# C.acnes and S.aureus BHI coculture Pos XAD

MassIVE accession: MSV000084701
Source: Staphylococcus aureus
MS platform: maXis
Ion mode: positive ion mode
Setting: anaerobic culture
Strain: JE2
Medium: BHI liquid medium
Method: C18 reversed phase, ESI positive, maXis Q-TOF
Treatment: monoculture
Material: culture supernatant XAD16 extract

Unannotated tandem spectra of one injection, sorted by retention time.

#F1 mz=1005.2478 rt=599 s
mass:
167.0533, 223.0607, 225.0388, 227.0340, 239.0944, 285.0089, 299.0596, 300.0665, 301.0594, 355.0713, 356.0695, 357.0685, 358.0639, 359.0254, 359.0676, 360.0295, 361.0253, 362.0227, 371.1013, 372.1015, 373.0890, 374.0967, 430.0857, 431.0900, 432.0915, 447.1199, 1003.2414, 1005.2484
Intensity:
73, 162, 75, 76, 75, 96, 300, 220, 97, 405, 303, 485, 172, 179, 82, 172, 132, 84, 148, 141, 247, 149, 147, 165, 141, 68, 1000, 852

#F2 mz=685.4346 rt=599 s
mass:
108.0811, 173.1255, 177.1149, 180.0768, 187.1096, 189.1126, 217.1322, 225.1539, 229.0464, 229.1572, 244.1267, 272.1401, 302.1574, 374.0760, 386.3026, 392.0367, 397.1272, 404.1794, 609.3965, 683.2783, 685.4346
Intensity:
17, 16, 16, 16, 16, 20, 16, 15, 24, 19, 17, 19, 17, 17, 16, 15, 16, 16, 25, 25, 1000

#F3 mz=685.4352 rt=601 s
mass:
186.0506, 211.1066, 216.1391, 229.1247, 229.1549, 241.1739, 243.1309, 257.1311, 308.0835, 311.3116, 415.2767, 417.1803, 420.1853, 437.1924, 459.1965, 476.3041, 495.2836, 497.2813, 499.1540, 553.3253, 554.3306, 569.2333, 665.4527, 682.3359, 683.2860, 683.3409, 683.4563, 685.4369
Intensity:
10, 12, 11, 10, 13, 9, 25, 12, 10, 10, 12, 9, 11, 14, 10, 9, 12, 15, 11, 9, 10, 9, 12, 12, 14, 11, 9, 1000

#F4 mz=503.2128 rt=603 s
mass:
130.0646, 136.0762, 141.1062, 156.0776, 159.0909, 183.0912, 184.0743, 185.0784, 185.1044, 186.1092, 188.0698, 199.1055, 210.0518, 211.0891, 212.0691, 229.0960, 230.0981, 231.1052, 247.1248, 255.1532, 257.0907, 265.1323, 266.1574, 283.1409, 311.1462, 328.1614, 461.2724, 501.3753
Intensity:
124, 15, 16, 43, 33, 184, 549, 81, 25, 24, 68, 41, 17, 18, 15, 1000, 121, 20, 31, 32, 46, 21, 19, 24, 27, 30, 27, 890

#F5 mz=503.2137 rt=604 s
mass:
130.0643, 131.0685, 146.0565, 156.0795, 159.0912, 171.1125, 174.9749, 183.0907, 184.0749, 185.0773, 185.1021, 188.0672, 189.0714, 194.0566, 196.0758, 199.1047, 229.0953, 230.1003, 231.1158, 247.1304, 248.1267, 255.1461, 257.0932, 293.1253, 294.1222, 311.1394, 358.1537, 501.3736
Intensity:
53, 16, 20, 43, 28, 14, 17, 279, 568, 41, 14, 82, 16, 22, 18, 45, 1000, 144, 22, 20, 17, 38, 49, 15, 19, 25, 15, 621

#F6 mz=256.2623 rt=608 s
mass:
97.0613, 102.0935, 106.0657, 116.1023, 125.0558, 129.0473, 139.1157, 144.1376, 155.0679, 158.1160, 169.1075, 175.1225, 179.0665, 189.0545, 210.1154, 212.1263, 212.2356, 213.1324, 217.1178, 227.0677, 229.0630, 244.0925, 254.1380, 256.2632
Intensity:
36, 54, 34, 44, 23, 27, 24, 52, 36, 23, 23, 23, 23, 35, 46, 174, 25, 28, 24, 22, 23, 24, 36, 1000

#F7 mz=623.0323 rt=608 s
mass:
229.1560, 274.9346, 289.9444, 290.9280, 291.9420, 331.9514, 351.9623, 352.9456, 353.9521, 373.9586, 391.9724, 393.9690, 395.9635, 413.9761, 415.9716, 455.9901, 457.9927, 475.9948, 477.9894, 478.9909, 540.0069, 541.0093, 558.0156, 623.0334
Intensity:
48, 39, 68, 51, 38, 95, 142, 55, 37, 37, 35, 294, 43, 131, 165, 202, 65, 228, 461, 44, 1000, 110, 273, 955

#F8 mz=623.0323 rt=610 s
mass:
268.9872, 271.9343, 287.9468, 289.9388, 291.9407, 292.9233, 329.9607, 331.9554, 333.9558, 351.9626, 353.9587, 373.9660, 391.9726, 393.9699, 395.9625, 411.9794, 413.9784, 415.9702, 455.9834, 457.9852, 475.9899, 476.9936, 477.9889, 478.9901, 540.0052, 541.0073, 558.0193, 623.0333
Intensity:
32, 34, 37, 60, 49, 31, 49, 92, 48, 81, 33, 50, 45, 185, 63, 35, 147, 146, 210, 58, 199, 39, 361, 34, 865, 107, 248, 1000

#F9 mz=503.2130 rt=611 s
mass:
129.0686, 130.0631, 146.0285, 146.0614, 148.0604, 156.0770, 159.0930, 183.0908, 184.0739, 185.0782, 188.0691, 199.1067, 211.0867, 212.0869, 229.0954, 229.1536, 230.0985, 231.1061, 255.1461, 257.0946, 258.0883, 265.1334, 283.1497, 293.1255, 311.1396, 328.1620, 461.2729, 501.3773
Intensity:
21, 88, 19, 41, 32, 16, 27, 209, 479, 86, 60, 41, 36, 16, 1000, 19, 106, 16, 51, 46, 20, 30, 26, 31, 29, 24, 30, 54

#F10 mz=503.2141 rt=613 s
mass:
130.0622, 140.0646, 146.0609, 156.0794, 159.0878, 171.1088, 183.0905, 184.0736, 185.0759, 185.1051, 188.0677, 189.0751, 197.0773, 199.1050, 211.0879, 229.0969, 230.0966, 255.1479, 257.0941, 258.0940, 283.1419, 293.1275, 311.1440, 319.1497, 328.1595, 430.1862, 485.3118, 501.3752
Intensity:
45, 13, 13, 37, 29, 13, 263, 595, 40, 13, 76, 13, 14, 38, 26, 1000, 134, 44, 74, 25, 21, 30, 21, 12, 15, 17, 19, 51

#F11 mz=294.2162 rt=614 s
mass:
123.0013, 125.0410, 125.0683, 137.0725, 138.0722, 152.1021, 158.0556, 162.0940, 163.1261, 164.9976, 169.0991, 180.0997, 184.0321, 193.0967, 193.1338, 201.1018, 216.0060, 221.1629, 222.1118, 237.1251, 247.1037, 247.1440, 248.1342, 249.1585, 250.1591, 292.2014, 292.2588, 294.2165
Intensity:
49, 57, 203, 83, 45, 51, 162, 94, 50, 49, 55, 59, 53, 51, 131, 135, 80, 214, 46, 58, 76, 115, 59, 1000, 121, 183, 46, 311

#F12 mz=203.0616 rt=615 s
mass:
118.0665, 119.0587, 122.0692, 133.0684, 138.0563, 144.0742, 145.0788, 148.0883, 155.0677, 159.0886, 160.0993, 163.0364, 170.0822, 172.0534, 182.9926, 188.0399, 203.0607
Intensity:
50, 49, 52, 64, 50, 53, 46, 50, 84, 112, 52, 54, 57, 47, 48, 134, 1000

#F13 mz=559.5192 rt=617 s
mass:
111.1147, 116.0686, 137.1306, 168.1725, 183.0874, 188.0747, 191.0706, 219.1208, 245.1145, 263.1377, 343.1030, 440.2166, 517.2745, 521.6011, 557.2208, 559.5200
Intensity:
44, 44, 52, 54, 91, 48, 52, 72, 50, 57, 64, 45, 69, 50, 47, 1000

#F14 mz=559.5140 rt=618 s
mass:
104.1023, 121.0872, 148.0588, 157.0742, 212.0538, 216.1512, 261.0596, 307.0822, 315.1208, 372.1975, 419.0860, 452.2288, 460.1722, 517.2849, 557.4001, 559.5197
Intensity:
43, 48, 47, 56, 43, 41, 43, 42, 53, 42, 42, 44, 47, 44, 69, 1000

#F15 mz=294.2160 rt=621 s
mass:
125.0712, 134.0931, 136.1096, 137.0675, 139.0831, 146.0536, 152.0730, 158.0562, 178.9397, 184.0270, 201.0979, 204.0634, 214.1029, 216.0054, 220.1156, 221.1652, 237.1219, 239.1308, 247.1041, 247.1449, 247.2136, 249.1611, 250.1661, 254.2913, 266.0939, 292.1997, 292.2350, 294.2131
Intensity:
257, 100, 111, 120, 55, 68, 99, 127, 59, 59, 143, 61, 64, 114, 97, 479, 75, 60, 61, 521, 59, 1000, 89, 59, 62, 83, 62, 320

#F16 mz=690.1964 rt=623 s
mass:
167.0533, 168.0553, 169.0535, 225.0434, 226.0424, 227.0388, 239.0931, 240.0932, 241.0909, 285.0046, 287.0066, 299.0584, 300.0618, 301.0577, 355.0708, 356.0677, 357.0658, 358.0695, 359.0266, 360.0292, 361.0246, 362.0260, 363.0243, 420.9952, 430.0870, 431.0850, 432.0876, 433.0828
Intensity:
365, 179, 148, 382, 254, 332, 512, 398, 414, 157, 134, 204, 264, 202, 145, 337, 467, 264, 533, 547, 1000, 574, 276, 162, 203, 413, 357, 200

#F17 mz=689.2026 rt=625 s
mass:
167.0537, 168.0557, 169.0508, 225.0417, 226.0432, 227.0379, 239.0934, 240.0943, 241.0915, 285.0084, 287.0068, 299.0596, 300.0624, 301.0582, 343.0145, 355.0693, 356.0702, 357.0677, 358.0661, 359.0273, 360.0275, 361.0254, 362.0255, 420.9916, 429.0884, 430.0888, 431.0851, 432.0867
Intensity:
497, 131, 133, 428, 190, 200, 615, 279, 295, 151, 124, 230, 173, 220, 130, 289, 277, 404, 125, 690, 600, 1000, 311, 178, 170, 298, 430, 194

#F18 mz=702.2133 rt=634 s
mass:
167.0554, 223.0631, 224.0646, 225.0413, 239.0946, 266.9966, 281.0536, 285.0096, 287.0074, 297.0782, 299.0596, 300.0628, 301.0565, 303.0201, 341.0178, 355.0703, 356.0681, 357.0623, 359.0268, 360.0214, 361.0250, 371.1000, 372.1034, 373.0771, 429.0889, 430.0876, 445.1162, 446.1223
Intensity:
100, 795, 102, 250, 135, 104, 126, 326, 102, 126, 774, 246, 104, 245, 175, 1000, 371, 264, 604, 144, 209, 213, 133, 222, 320, 226, 132, 114

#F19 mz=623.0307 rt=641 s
mass:
212.9155, 247.9324, 269.9373, 289.9420, 290.9214, 291.9395, 311.9500, 331.9592, 333.9513, 351.9586, 357.1524, 393.9664, 395.9702, 411.9857, 413.9725, 414.9590, 415.9712, 435.9724, 455.9794, 475.9943, 477.9889, 478.9886, 494.0015, 540.0050, 541.0074, 558.0151, 559.0084, 623.0317
Intensity:
42, 61, 45, 53, 45, 44, 86, 70, 44, 96, 56, 307, 47, 48, 149, 55, 148, 45, 112, 242, 335, 44, 50, 1000, 124, 266, 47, 997

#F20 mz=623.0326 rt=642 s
mass:
229.1537, 247.9421, 248.9785, 282.2781, 289.9414, 291.9413, 308.9402, 311.9427, 329.9597, 331.9510, 332.9911, 349.9651, 351.9612, 353.9455, 373.9612, 393.9691, 411.9760, 413.9736, 415.9707, 455.9859, 457.9803, 475.9989, 477.9893, 478.9882, 540.0035, 541.0038, 558.0156, 623.0310
Intensity:
40, 54, 47, 39, 76, 65, 66, 38, 46, 113, 43, 49, 69, 45, 49, 262, 58, 160, 105, 151, 89, 138, 352, 38, 948, 157, 280, 1000

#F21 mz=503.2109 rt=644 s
mass:
130.0643, 141.0982, 146.0609, 156.0787, 159.0745, 183.0896, 184.0734, 185.0759, 188.0669, 199.1051, 222.1235, 225.0847, 229.0959, 230.0706, 230.0983, 231.1086, 248.0597, 255.1496, 257.0910, 258.0855, 282.1537, 284.1492, 311.1435, 328.1758, 342.1738, 501.2556, 501.3830, 503.2160
Intensity:
62, 28, 29, 49, 41, 290, 671, 102, 53, 37, 28, 25, 1000, 27, 144, 43, 28, 60, 103, 25, 28, 28, 41, 38, 26, 26, 33, 33

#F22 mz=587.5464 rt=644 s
mass:
96.0410, 111.0798, 125.0220, 149.0319, 156.0291, 166.0831, 167.0952, 171.1162, 231.0707, 231.1022, 262.1096, 263.1573, 271.1504, 294.0833, 302.1169, 406.2161, 446.1871, 487.2344, 544.2576, 558.0085, 587.5495
Intensity:
39, 32, 38, 36, 36, 32, 46, 41, 42, 42, 33, 39, 35, 41, 31, 35, 34, 46, 34, 36, 1000

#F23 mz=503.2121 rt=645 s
mass:
130.0631, 146.0581, 156.0813, 158.0920, 169.0129, 183.0905, 184.0735, 185.0768, 185.1033, 186.0869, 187.9924, 188.0722, 199.1148, 200.0166, 211.0878, 227.0954, 229.0953, 230.1001, 231.0883, 239.1145, 257.0644, 257.0930, 283.1363, 283.1627, 288.0391, 293.1183, 328.1713, 501.3697
Intensity:
96, 42, 34, 39, 25, 261, 564, 68, 35, 25, 26, 119, 29, 25, 42, 27, 1000, 138, 25, 26, 29, 59, 52, 31, 26, 32, 30, 26

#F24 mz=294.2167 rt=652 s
mass:
110.0585, 117.0610, 123.0533, 124.0730, 125.0686, 126.0696, 133.9761, 134.0954, 137.0666, 140.0675, 146.0610, 149.1050, 151.0884, 173.1137, 175.0904, 193.1344, 203.0457, 205.0767, 221.1638, 223.1716, 237.1255, 247.1367, 248.1451, 249.1591, 250.1511, 294.2187
Intensity:
49, 47, 61, 47, 150, 51, 66, 68, 160, 71, 47, 47, 54, 51, 68, 248, 50, 49, 345, 51, 70, 262, 155, 1000, 121, 312

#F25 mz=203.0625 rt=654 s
mass:
105.0347, 133.0621, 134.0771, 144.0652, 144.0852, 151.9800, 160.1014, 161.1021, 163.0363, 170.0866, 171.0869, 188.0370, 188.0820, 201.0474, 201.1014, 203.0638
Intensity:
66, 56, 89, 53, 64, 78, 64, 67, 62, 93, 106, 108, 56, 63, 53, 1000

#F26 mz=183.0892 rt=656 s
mass:
115.0501, 116.9731, 121.0478, 131.9949, 139.0740, 142.0605, 164.0949, 167.0684, 168.0657, 183.0906
Intensity:
142, 96, 71, 61, 56, 68, 54, 64, 132, 1000

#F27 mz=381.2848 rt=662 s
mass:
112.0707, 126.0897, 149.0543, 178.0844, 178.1229, 180.0974, 194.0796, 206.1195, 209.1358, 210.0479, 215.0925, 222.1154, 225.1617, 226.1602, 234.1066, 235.1168, 235.1418, 236.1269, 237.1245, 273.1592, 279.1713, 291.1693, 292.1826, 293.1736, 322.2156, 336.2287, 337.2310, 381.2857
Intensity:
169, 122, 55, 76, 102, 143, 54, 246, 67, 69, 62, 87, 101, 87, 335, 73, 66, 145, 76, 61, 257, 621, 85, 84, 85, 865, 66, 1000

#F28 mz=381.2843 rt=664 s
mass:
112.0736, 157.1358, 159.1138, 178.1158, 179.0867, 182.1194, 199.0259, 221.1303, 225.1584, 234.0768, 234.1100, 235.1094, 236.1277, 236.1688, 261.1420, 263.1364, 264.1656, 279.1662, 291.1379, 291.1689, 292.1709, 308.1927, 335.1383, 336.2254, 337.2295, 379.2215, 379.2682, 381.2843
Intensity:
145, 63, 55, 56, 70, 54, 56, 58, 161, 51, 405, 99, 214, 51, 66, 64, 60, 178, 61, 721, 128, 54, 50, 1000, 222, 53, 71, 969

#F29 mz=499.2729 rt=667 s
mass:
159.1120, 169.9833, 183.0839, 194.0597, 212.1352, 222.1139, 229.0971, 255.0282, 273.1004, 293.1266, 309.1413, 362.1052, 363.1002, 384.1876, 428.0642, 437.2121, 499.2769
Intensity:
48, 48, 191, 60, 50, 50, 105, 51, 63, 46, 48, 48, 58, 58, 46, 46, 1000

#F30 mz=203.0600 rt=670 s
mass:
96.0410, 105.9786, 108.9763, 132.9796, 133.9757, 151.9811, 159.0908, 163.1062, 164.0317, 170.0836, 187.0334, 188.0400, 189.0453, 203.0613
Intensity:
81, 58, 56, 52, 125, 84, 57, 94, 56, 50, 49, 123, 114, 1000

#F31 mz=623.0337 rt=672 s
mass:
133.0889, 204.9717, 229.9203, 246.9225, 283.1292, 289.9473, 290.9263, 337.0427, 347.0964, 351.9697, 373.9593, 393.9700, 394.9752, 413.9703, 415.9697, 455.9906, 457.9860, 475.9968, 477.9943, 478.9817, 493.9999, 519.9860, 540.0033, 541.0029, 558.0119, 559.0238, 602.0111, 623.0341
Intensity:
61, 80, 62, 59, 79, 68, 76, 57, 119, 69, 85, 254, 62, 129, 185, 203, 73, 205, 288, 102, 89, 77, 1000, 363, 341, 112, 61, 710

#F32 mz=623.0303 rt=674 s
mass:
204.9662, 229.1543, 270.9900, 289.9343, 290.9251, 291.9372, 331.8863, 331.9534, 334.9265, 349.9601, 353.9567, 371.9624, 393.9695, 413.9772, 415.9778, 423.1789, 435.9828, 443.2377, 455.9946, 457.9909, 475.9944, 477.9872, 540.0076, 540.9985, 558.0211, 559.0279, 620.2498, 623.0295
Intensity:
122, 104, 85, 67, 102, 79, 67, 106, 63, 69, 116, 94, 259, 149, 180, 79, 78, 63, 132, 82, 226, 424, 1000, 127, 277, 118, 90, 996

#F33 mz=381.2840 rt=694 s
mass:
112.0708, 126.0910, 151.9773, 176.0640, 177.0475, 178.0605, 178.0866, 178.1223, 180.1025, 182.1139, 206.1159, 225.1644, 234.1129, 235.1159, 236.1286, 250.1396, 263.1391, 264.1716, 265.1509, 279.1723, 291.1692, 292.1675, 295.2019, 336.2299, 337.2089, 379.2156, 379.2785, 381.2851
Intensity:
132, 195, 64, 162, 59, 60, 152, 121, 208, 79, 142, 83, 572, 71, 195, 60, 141, 69, 79, 201, 547, 105, 76, 1000, 102, 99, 75, 870

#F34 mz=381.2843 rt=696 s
mass:
108.0791, 112.0713, 126.0918, 130.0653, 177.0459, 178.0852, 179.1101, 180.1024, 182.1168, 190.1164, 225.1604, 234.1100, 235.1183, 236.1302, 237.1233, 245.1115, 253.1538, 263.1375, 263.1707, 271.1932, 279.1646, 291.1682, 292.1685, 293.1776, 296.2022, 336.2267, 337.2333, 381.2834
Intensity:
62, 94, 179, 59, 59, 127, 90, 103, 107, 74, 151, 230, 87, 188, 70, 80, 57, 58, 59, 56, 247, 1000, 199, 83, 78, 723, 55, 885

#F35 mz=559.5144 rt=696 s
mass:
112.0489, 146.0316, 217.0885, 262.1241, 280.1277, 291.1118, 374.1512, 513.2465, 515.2031, 531.1449, 557.0997, 557.2209, 559.5178
Intensity:
33, 36, 30, 34, 34, 34, 35, 30, 34, 32, 33, 42, 1000

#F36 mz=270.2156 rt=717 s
mass:
98.0572, 112.0744, 122.0934, 140.1031, 167.1255, 168.1001, 169.0843, 179.1164, 180.1163, 182.0461, 207.1515, 210.1164, 212.1278, 224.1286, 225.1295, 225.1603, 226.1010, 226.1439, 227.1617, 230.1382, 242.0376, 252.1625, 263.1014
Intensity:
166, 81, 53, 232, 160, 360, 267, 74, 67, 66, 177, 74, 72, 206, 132, 1000, 72, 542, 66, 84, 74, 57, 53

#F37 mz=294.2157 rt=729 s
mass:
108.0808, 125.0671, 133.9709, 136.1092, 137.0696, 146.0169, 162.0851, 165.0738, 165.0963, 180.0934, 193.1370, 216.0068, 219.0395, 221.1631, 237.1266, 238.1219, 247.1448, 249.1590, 250.1600, 254.2793, 292.2116, 294.2145
Intensity:
59, 157, 99, 98, 458, 59, 101, 61, 86, 63, 163, 81, 54, 653, 62, 99, 188, 1000, 134, 83, 159, 331

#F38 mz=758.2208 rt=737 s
mass:
149.0442, 167.0533, 168.0546, 221.0826, 223.0611, 225.0410, 226.0410, 239.0926, 240.0940, 281.0505, 285.0114, 299.0597, 300.0594, 301.0599, 341.0164, 344.9757, 355.0681, 356.0675, 359.0267, 360.0269, 361.0236, 415.0349, 416.0352, 417.0353, 429.0868, 430.0870, 503.1064, 504.1049
Intensity:
90, 415, 65, 66, 54, 281, 58, 440, 72, 115, 73, 1000, 262, 136, 64, 128, 264, 99, 581, 172, 101, 235, 102, 69, 176, 54, 119, 59

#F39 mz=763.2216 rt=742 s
mass:
167.0540, 168.0523, 225.0423, 226.0450, 227.0359, 239.0931, 240.0927, 241.0912, 282.0505, 283.0438, 285.0108, 299.0610, 300.0613, 301.0557, 302.0583, 355.0683, 356.0729, 357.0642, 359.0262, 360.0295, 361.0256, 373.0796, 415.0312, 416.0341, 417.0319, 418.0353, 431.0853, 505.1055
Intensity:
586, 188, 392, 192, 130, 718, 196, 231, 143, 160, 158, 1000, 576, 551, 182, 151, 228, 169, 394, 417, 392, 142, 153, 196, 192, 148, 164, 147

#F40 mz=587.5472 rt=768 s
mass:
132.9895, 138.1197, 176.0759, 186.0495, 247.0815, 301.1205, 322.1342, 431.2524, 542.1637, 585.2603, 587.5513
Intensity:
49, 46, 57, 47, 47, 54, 63, 68, 61, 66, 1000

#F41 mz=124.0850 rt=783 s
mass:
107.0577, 122.0974, 124.0854
Intensity:
184, 39, 1000

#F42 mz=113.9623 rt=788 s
mass:
100.9544, 102.9559
Intensity:
1000, 411

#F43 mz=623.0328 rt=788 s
mass:
229.1511, 245.9328, 287.9427, 289.9416, 290.9274, 311.9455, 331.9548, 351.9589, 353.9542, 354.9361, 393.9704, 413.9749, 415.9720, 455.9857, 457.9892, 475.9939, 477.9876, 478.9853, 540.0049, 541.0073, 558.0186, 623.0308
Intensity:
43, 35, 52, 71, 38, 40, 130, 79, 39, 41, 169, 164, 108, 177, 52, 179, 359, 37, 872, 130, 303, 1000

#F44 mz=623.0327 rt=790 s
mass:
269.9419, 289.9430, 291.9392, 329.9561, 331.9543, 351.9614, 352.9454, 353.9561, 373.9628, 393.9690, 394.9704, 395.9644, 413.9752, 415.9717, 455.9887, 457.9896, 475.9926, 477.9875, 478.9881, 540.0070, 541.0083, 558.0153, 559.0222, 623.0322
Intensity:
53, 65, 51, 45, 87, 84, 36, 50, 46, 190, 44, 62, 124, 143, 211, 49, 234, 327, 46, 914, 129, 325, 39, 1000

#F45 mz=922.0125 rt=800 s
mass:
147.0757, 176.1272, 189.0912, 205.0724, 211.1483, 212.1043, 228.1362, 229.1501, 231.1119, 246.1147, 251.0714, 274.0956, 341.1799, 414.8312, 508.2634, 584.2548, 609.1239, 609.2225, 622.0405, 633.4109, 638.3571, 706.3581, 707.5789, 717.0353, 757.6304, 767.6004, 903.3247, 922.0118
Intensity:
79, 51, 46, 73, 56, 47, 53, 139, 48, 46, 51, 97, 73, 59, 51, 48, 49, 52, 46, 46, 57, 60, 59, 46, 59, 56, 49, 1000

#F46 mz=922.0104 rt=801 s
mass:
106.0648, 116.0744, 170.1063, 181.0990, 183.1498, 204.0863, 229.1529, 230.1121, 232.0905, 233.1245, 272.1592, 274.0927, 275.0952, 292.0993, 292.1317, 344.1802, 384.2125, 417.8681, 622.0308, 643.8018, 650.0646, 673.9250, 709.2175, 709.4167, 730.7640, 840.5180, 873.4088, 922.0096
Intensity:
37, 37, 41, 45, 37, 78, 142, 56, 35, 41, 36, 176, 43, 47, 36, 33, 34, 37, 45, 47, 45, 37, 33, 36, 40, 34, 34, 1000

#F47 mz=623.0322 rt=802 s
mass:
125.9906, 245.9343, 248.9783, 269.9358, 274.9303, 287.9459, 289.9416, 290.9273, 291.9354, 329.9582, 331.9524, 349.9656, 351.9609, 353.9546, 373.9644, 393.9688, 413.9761, 415.9718, 455.9878, 457.9847, 475.9955, 477.9897, 478.9843, 540.0059, 541.0087, 558.0184, 559.0231, 623.0320
Intensity:
60, 36, 39, 42, 35, 60, 92, 45, 40, 41, 103, 49, 98, 56, 46, 272, 173, 198, 208, 79, 198, 405, 67, 1000, 117, 370, 43, 916

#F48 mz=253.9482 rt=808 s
mass:
97.9931, 104.9628, 133.9721, 135.8906, 135.9687, 139.9763, 152.9027, 171.9207, 172.9263, 184.9274, 188.9266, 194.9293, 196.0298, 200.9301, 202.9400, 203.9126, 203.9431, 204.9407, 204.9796, 206.9327, 211.9409, 213.9260, 220.9480, 224.9424, 225.9527, 229.9386, 238.0126, 247.9352
Intensity:
58, 76, 70, 58, 54, 58, 50, 72, 231, 68, 162, 89, 50, 53, 1000, 62, 105, 97, 189, 140, 91, 51, 209, 99, 78, 57, 51, 67

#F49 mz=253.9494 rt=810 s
mass:
110.0693, 112.9949, 118.9314, 133.9747, 136.9050, 154.9170, 162.8937, 166.9157, 168.1315, 170.9110, 172.9270, 183.1501, 184.9267, 188.9216, 190.9345, 193.9379, 200.9403, 202.9394, 204.9757, 206.8893, 206.9315, 208.9384, 211.9346, 219.9488, 220.9504, 225.9531, 229.9403, 231.0933
Intensity:
69, 111, 62, 62, 65, 64, 56, 144, 53, 108, 172, 54, 168, 233, 56, 112, 108, 1000, 204, 55, 97, 60, 56, 67, 250, 111, 51, 61

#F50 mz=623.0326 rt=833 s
mass:
269.9366, 287.9479, 289.9431, 290.9261, 291.9368, 309.9520, 311.9445, 329.9566, 331.9521, 351.9608, 353.9563, 371.9687, 373.9634, 391.9799, 393.9705, 395.9673, 413.9765, 415.9713, 455.9872, 457.9836, 475.9915, 477.9878, 478.9868, 540.0060, 541.0103, 558.0165, 559.0132, 623.0333
Intensity:
45, 53, 68, 34, 36, 34, 32, 40, 102, 82, 47, 36, 43, 36, 213, 48, 116, 137, 192, 55, 210, 455, 42, 1000, 126, 309, 35, 936

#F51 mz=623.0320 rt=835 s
mass:
125.9887, 204.9720, 269.9360, 287.9463, 289.9429, 291.9371, 292.9227, 331.9525, 333.9471, 351.9603, 353.9560, 393.9700, 395.9680, 411.9819, 413.9765, 415.9729, 455.9868, 457.9789, 475.9918, 477.9891, 478.9854, 540.0056, 541.0096, 558.0151, 559.0190, 623.0322
Intensity:
37, 45, 69, 47, 61, 49, 33, 114, 46, 82, 52, 267, 40, 34, 138, 115, 216, 60, 208, 395, 40, 1000, 106, 327, 47, 876
